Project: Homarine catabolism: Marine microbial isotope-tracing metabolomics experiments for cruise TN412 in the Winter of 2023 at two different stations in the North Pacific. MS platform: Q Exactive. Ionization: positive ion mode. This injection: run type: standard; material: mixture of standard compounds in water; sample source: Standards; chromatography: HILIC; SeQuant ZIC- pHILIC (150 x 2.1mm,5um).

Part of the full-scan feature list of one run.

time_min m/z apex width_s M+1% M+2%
9.87 184.030 4.2e4 8 - -
9.87 77.039 2.8e4 34 - -
9.87 143.004 2.5e4 8 - -
9.89 148.087 2.6e4 6 - -
9.91 102.128 9.1e4 21 - -
9.92 90.092 1.1e5 157 - -
9.94 199.041 3.2e4 5 - -
9.95 112.062 4.0e4 5 - -
9.97 275.091 1.4e5 48 - -
9.97 92.071 1.1e5 16 - -
9.97 241.010 8.4e4 17 - -
9.97 183.028 3.9e4 20 - -
9.97 186.944 2.8e4 7 - -
9.98 368.097 6.1e4 5 - -
10.00 242.044 5.2e4 6 - -
10.00 201.018 4.6e4 5 - -
10.00 60.058 4.4e4 8 - -
10.00 355.009 4.2e4 7 - -
10.01 199.996 1.5e5 12 - -
10.01 105.070 7.9e4 12 - -
10.01 96.081 6.7e4 30 - -
10.01 389.089 5.1e4 7 - -
10.01 389.102 4.9e4 8 - -
10.03 226.107 4.9e4 23 - -
10.06 141.000 1.8e5 19 - -
10.06 260.054 1.5e5 17 - -
10.06 143.172 8.0e4 7 - -
10.06 445.165 7.3e4 17 - -
10.07 219.029 2.1e5 12 - -
10.07 142.638 1.5e5 9 - -
10.07 143.527 1.5e5 8 - -
10.07 455.167 1.4e5 17 - -
10.07 98.097 1.3e5 9 - -
10.07 311.058 1.1e5 11 - -
10.07 132.497 1.1e5 9 - -
10.07 131.708 1.0e5 10 - -
10.07 98.084 6.5e4 10 - -
10.07 146.089 5.7e4 5 - -
10.09 228.232 5.5e4 11 - -
10.11 201.135 7.8e4 9 - -
